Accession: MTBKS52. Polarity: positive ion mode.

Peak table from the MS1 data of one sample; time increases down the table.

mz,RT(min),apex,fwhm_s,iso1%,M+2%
101.008,11.35,8.1e0,9,-,-
241.198,11.35,3.0e0,4,-,-
117.962,11.36,8.1e0,4,-,-
471.249,11.36,2.0e0,5,-,-
479.304,11.37,3.2e1,5,-,-
137.963,11.37,5.2e0,4,-,-
139.992,11.39,3.6e1,17,-,-
241.893,11.39,2.4e1,4,-,-
243.886,11.39,8.1e0,3,-,-
128.955,11.40,3.0e1,12,-,-
242.901,11.40,3.0e0,7,-,-
656.704,11.40,2.0e0,3,-,-
110.940,11.41,2.0e0,3,-,-
184.984,11.42,3.3e1,3,-,-
115.960,11.42,1.3e1,5,-,-
127.966,11.42,6.1e0,4,-,-
487.253,11.42,2.0e1,8,-,-
579.291,11.43,2.6e1,10,-,-
507.261,11.44,7.1e0,4,-,-
153.011,11.44,6.1e0,4,-,-
101.071,11.45,1.0e1,9,-,-
229.175,11.45,2.0e0,3,-,-
158.005,11.47,1.5e1,8,-,-
366.379,11.47,1.4e1,5,-,-
125.994,11.47,3.0e0,4,-,-
117.962,11.48,1.2e1,5,-,-
635.208,11.48,1.1e1,7,-,-
153.990,11.48,1.1e1,7,-,-
169.981,11.48,1.4e1,4,-,-
100.014,11.48,1.3e1,4,-,-
154.967,11.48,1.3e1,6,-,-
111.522,11.49,2.8e1,35,-,-
284.918,11.49,7.1e0,4,-,-
110.523,11.49,6.1e0,5,-,-
521.768,11.49,6.1e0,5,-,-
333.243,11.50,1.4e1,5,-,-
102.129,11.50,6.5e0,4,-,-
561.262,11.50,5.1e0,4,-,-
127.966,11.50,3.0e0,4,-,-
199.996,11.51,4.1e0,3,-,-
241.884,11.52,2.0e1,4,-,-
102.094,11.52,6.1e0,5,-,-
182.195,11.52,4.1e0,3,-,-
144.983,11.52,4.1e0,6,-,-
367.378,11.52,3.0e0,5,-,-
108.967,11.53,4.1e0,4,-,-
365.817,11.53,3.0e0,5,-,-
487.243,11.54,1.6e1,8,-,-
112.957,11.54,9.1e0,6,-,-
139.031,11.54,2.0e0,3,-,-
102.013,11.55,6.1e0,2,-,-
469.240,11.56,7.1e0,7,-,-
128.951,11.57,3.2e1,7,-,-
111.979,11.58,1.4e1,5,-,-
204.138,11.58,6.1e0,4,-,-
339.281,11.58,3.0e0,4,-,-
115.965,11.59,2.0e1,9,-,-
109.516,11.59,3.0e0,5,-,-
460.290,11.59,3.0e0,3,-,-
130.010,11.60,5.1e0,6,-,-
163.996,11.60,4.1e0,5,-,-
579.290,11.61,1.4e1,5,-,-
165.988,11.61,1.4e1,5,-,-
138.978,11.61,1.0e1,4,-,-
114.966,11.61,6.1e0,4,-,-
112.518,11.62,2.6e1,9,-,-
241.886,11.62,1.6e1,6,-,-
102.134,11.62,6.1e0,4,-,-
122.964,11.62,2.0e0,4,-,-
117.959,11.64,1.0e1,6,-,-
619.266,11.64,6.1e0,3,-,-
146.982,11.64,6.1e0,6,-,-
471.271,11.64,2.0e0,4,-,-
115.969,11.64,2.0e1,2,-,-
199.990,11.64,3.0e0,2,-,-
143.963,11.65,2.9e1,21,-,-
279.234,11.65,2.8e1,6,-,-
158.008,11.65,1.6e1,7,-,-
391.282,11.65,3.0e0,5,-,-
157.000,11.67,8.1e0,4,-,-
412.192,11.67,3.0e0,2,-,-
202.991,11.67,2.4e0,3,-,-
337.280,11.68,1.4e1,9,-,-
147.969,11.68,5.1e0,4,-,-
335.263,11.69,2.2e1,5,-,-
537.746,11.69,2.0e0,5,-,-
184.992,11.69,3.0e1,6,-,-
140.994,11.69,1.7e1,11,-,-
102.035,11.70,5.1e0,8,-,-
154.988,11.71,1.7e1,3,-,-
201.007,11.72,5.1e0,3,-,-
102.510,11.72,3.0e0,5,-,-
102.096,11.73,5.1e0,6,-,-
153.018,11.73,2.0e0,2,-,-
353.270,11.74,1.3e1,6,-,-
137.966,11.74,7.1e0,7,-,-
184.988,11.75,2.7e1,4,-,-
112.966,11.75,9.4e0,5,-,-
157.088,11.75,2.0e0,5,-,-
139.989,11.75,3.6e1,4,-,-
111.518,11.75,2.4e1,4,-,-
114.022,11.75,7.1e0,10,-,-
130.968,11.76,1.8e1,6,-,-
537.298,11.76,5.1e0,5,-,-
100.511,11.79,2.7e1,3,-,-
113.017,11.79,2.2e1,9,-,-
101.504,11.79,5.1e0,7,-,-
415.321,11.79,3.0e0,4,-,-
415.308,11.80,5.1e0,4,-,-
102.034,11.80,5.1e0,3,-,-
113.517,11.81,4.1e0,3,-,-
279.234,11.82,2.2e1,4,-,-
284.916,11.82,5.1e0,4,-,-
101.510,11.84,7.1e0,13,-,-
282.918,11.84,6.7e0,6,-,-
140.959,11.85,1.1e1,7,-,-
178.991,11.85,7.1e0,5,-,-
391.794,11.85,3.0e0,5,-,-
171.151,11.85,3.0e0,4,-,-
337.291,11.86,1.0e1,5,-,-
111.965,11.86,6.0e0,3,-,-
125.967,11.87,6.6e0,3,-,-
303.903,11.88,5.1e0,5,-,-
204.977,11.89,6.1e0,6,-,-
148.967,11.89,4.1e0,5,-,-
101.070,11.90,1.0e1,6,-,-
128.956,11.91,3.1e1,9,-,-
489.351,11.91,1.7e1,6,-,-
165.989,11.91,1.4e1,4,-,-
446.320,11.91,8.1e0,10,-,-
122.965,11.91,5.1e0,4,-,-
149.021,11.91,4.5e0,4,-,-
424.367,11.92,2.4e1,3,-,-
528.411,11.92,2.1e1,5,-,-
112.518,11.92,2.0e1,9,-,-
114.978,11.92,5.1e0,5,-,-
109.522,11.92,4.1e0,4,-,-
112.960,11.93,1.2e1,5,-,-
380.333,11.94,3.3e1,3,-,-
397.336,11.94,9.2e0,3,-,-
352.312,11.95,1.3e1,8,-,-
358.260,11.95,9.1e0,4,-,-
125.967,11.95,9.1e0,4,-,-
130.971,11.96,2.0e1,7,-,-
100.010,11.96,1.2e1,4,-,-
184.989,11.97,3.2e1,18,-,-
144.979,11.97,9.9e0,3,-,-
468.387,11.97,9.6e0,5,-,-
433.250,11.97,8.1e0,7,-,-
597.301,11.97,8.1e0,4,-,-
202.997,11.97,3.0e0,4,-,-
114.968,11.97,5.1e0,4,-,-
379.307,11.98,3.0e1,7,-,-
402.294,11.98,1.3e1,5,-,-
153.983,11.98,6.9e0,5,-,-
259.873,11.98,2.0e0,4,-,-
137.976,11.99,1.2e1,5,-,-
169.978,11.99,8.1e0,5,-,-
124.960,11.99,6.1e0,4,-,-
102.513,11.99,5.1e0,4,-,-
103.968,11.99,3.5e0,4,-,-
715.190,11.99,2.0e0,6,-,-
112.518,12.00,2.1e1,3,-,-
279.916,12.00,2.0e0,5,-,-
130.967,12.01,2.3e1,10,-,-
128.957,12.01,2.0e1,4,-,-
484.388,12.01,1.9e1,3,-,-
101.071,12.01,1.2e1,5,-,-
243.894,12.02,1.2e1,4,-,-
165.988,12.02,1.6e1,4,-,-
282.914,12.02,5.1e0,4,-,-
327.262,12.02,5.1e0,6,-,-
498.398,12.03,1.2e1,6,-,-
102.131,12.03,3.0e0,4,-,-
143.960,12.04,2.8e1,6,-,-
115.968,12.04,2.6e1,14,-,-
393.325,12.04,1.3e1,4,-,-
154.010,12.04,3.0e0,5,-,-
399.259,12.05,3.3e1,6,-,-
425.381,12.05,6.1e0,8,-,-
171.996,12.05,5.1e0,6,-,-
154.993,12.06,2.1e1,3,-,-
128.951,12.06,1.8e1,5,-,-
528.413,12.06,1.2e1,6,33,-
269.220,12.06,3.0e0,3,-,-
111.986,12.07,1.3e1,12,-,-
117.960,12.07,1.2e1,6,-,-
485.395,12.08,7.1e0,3,-,-
109.022,12.08,4.1e0,6,-,-
142.992,12.08,1.2e1,5,-,-
245.880,12.08,8.1e0,8,-,-
380.338,12.09,2.8e1,3,-,-
143.964,12.09,2.7e1,2,-,-
125.968,12.09,1.0e1,11,-,-
446.324,12.09,7.1e0,4,-,-
128.955,12.10,2.1e1,3,-,-
130.969,12.10,2.0e1,7,-,-
145.954,12.10,1.8e1,7,-,-
243.895,12.10,1.8e1,4,-,-
153.964,12.10,8.1e0,6,-,-
